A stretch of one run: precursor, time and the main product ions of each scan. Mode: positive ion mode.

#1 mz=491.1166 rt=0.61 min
{"mzs": [120.081,127.038,129.054,129.102,147.043,155.017,164.074,177.006,179.014,191.036,203.105,223.042,242.100,243.094,246.059,255.065,336.109,491.116],
 "intensities": [453,229,1759,583,275,326,453,308,448,639,272,272,603,267,1148,262,280,10000]}

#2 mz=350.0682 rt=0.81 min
{"mzs": [120.007,129.055,134.004,143.010,144.008,148.021,153.012,157.000,157.025,158.995,166.002,168.001,182.015,189.006,191.021,203.020,205.015,240.039],
 "intensities": [2957,4524,2891,7559,2441,3457,3811,2673,10000,2651,3115,2369,2449,3198,3276,9170,2837,3801]}

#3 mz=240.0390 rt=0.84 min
{"mzs": [68.998,87.007,101.997,105.018,111.007,115.005,115.039,120.007,124.995,129.018,133.049,134.006,139.002,140.005,143.007,157.012,157.049,158.052],
 "intensities": [493,472,449,416,4944,451,2284,1622,448,4719,3164,446,10000,651,491,1808,7183,535]}

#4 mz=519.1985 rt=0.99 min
{"mzs": [144.083,146.059,159.093,188.071,189.074,205.096,206.102],
 "intensities": [207,1160,371,10000,1438,2307,231]}

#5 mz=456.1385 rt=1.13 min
{"mzs": [85.028,129.055,130.058,145.049,151.037,183.042,201.005,203.023,219.020,237.025,238.062,247.064,291.108,313.090,329.054,331.101,347.066,431.152],
 "intensities": [429,10000,629,265,809,270,317,301,518,566,287,758,307,3599,551,1562,1437,1267]}

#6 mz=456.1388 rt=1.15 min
{"mzs": [129.054,130.058,145.047,151.037,183.037,203.023,219.016,237.029,245.032,247.064,291.108,310.078,313.090,314.095,329.057,331.100,347.064,431.149],
 "intensities": [10000,871,303,795,305,408,673,517,290,898,576,283,2913,297,810,1643,1475,1238]}

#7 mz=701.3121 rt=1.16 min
{"mzs": [89.108,145.029,177.054,178.059,248.126,265.154,266.157],
 "intensities": [248,253,6577,721,618,10000,1791]}

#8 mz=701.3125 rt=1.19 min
{"mzs": [129.053,145.028,177.054,178.057,248.127,265.154,266.158],
 "intensities": [276,212,6733,773,593,10000,1708]}

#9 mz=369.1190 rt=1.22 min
{"mzs": [115.054,120.081,136.075,143.049,144.081,145.063,147.044,148.047,149.052,161.059,162.065,163.074,165.055,177.053,188.066,189.056,207.063,208.068],
 "intensities": [363,283,327,1350,280,393,10000,1045,297,4160,322,429,1389,283,374,946,888,305]}

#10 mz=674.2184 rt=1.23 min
{"mzs": [129.054,246.059,247.064,302.082,310.081,319.084,329.053,347.067,383.111,384.111,392.112,456.139,457.102,457.139,459.148,460.154,475.115,493.128],
 "intensities": [3325,957,4653,1251,2422,1537,1049,4204,6792,1354,1382,10000,1237,2126,5723,2126,2576,1697]}

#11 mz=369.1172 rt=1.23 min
{"mzs": [85.029,110.070,115.056,117.068,127.040,133.067,141.102,143.047,145.064,147.044,148.047,149.049,161.060,163.077,165.055,183.150,189.055,207.062],
 "intensities": [375,427,637,368,469,508,942,1821,585,10000,1320,406,4788,308,2290,392,641,760]}

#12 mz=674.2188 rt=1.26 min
{"mzs": [129.055,238.062,247.065,302.083,310.080,319.088,329.055,347.067,348.065,383.111,384.113,392.114,456.139,457.138,459.148,460.151,475.115,493.121],
 "intensities": [3982,1141,4553,1862,3123,1356,1284,3767,1002,4329,1064,1622,10000,1041,5718,1203,2124,1842]}

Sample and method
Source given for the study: food metagenome
MS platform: maXis
Study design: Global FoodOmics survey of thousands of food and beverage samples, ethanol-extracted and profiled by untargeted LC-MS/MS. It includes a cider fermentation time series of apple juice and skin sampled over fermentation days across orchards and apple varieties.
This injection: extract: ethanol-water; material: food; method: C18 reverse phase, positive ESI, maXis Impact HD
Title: GFOP - Food - Plate1-26;28
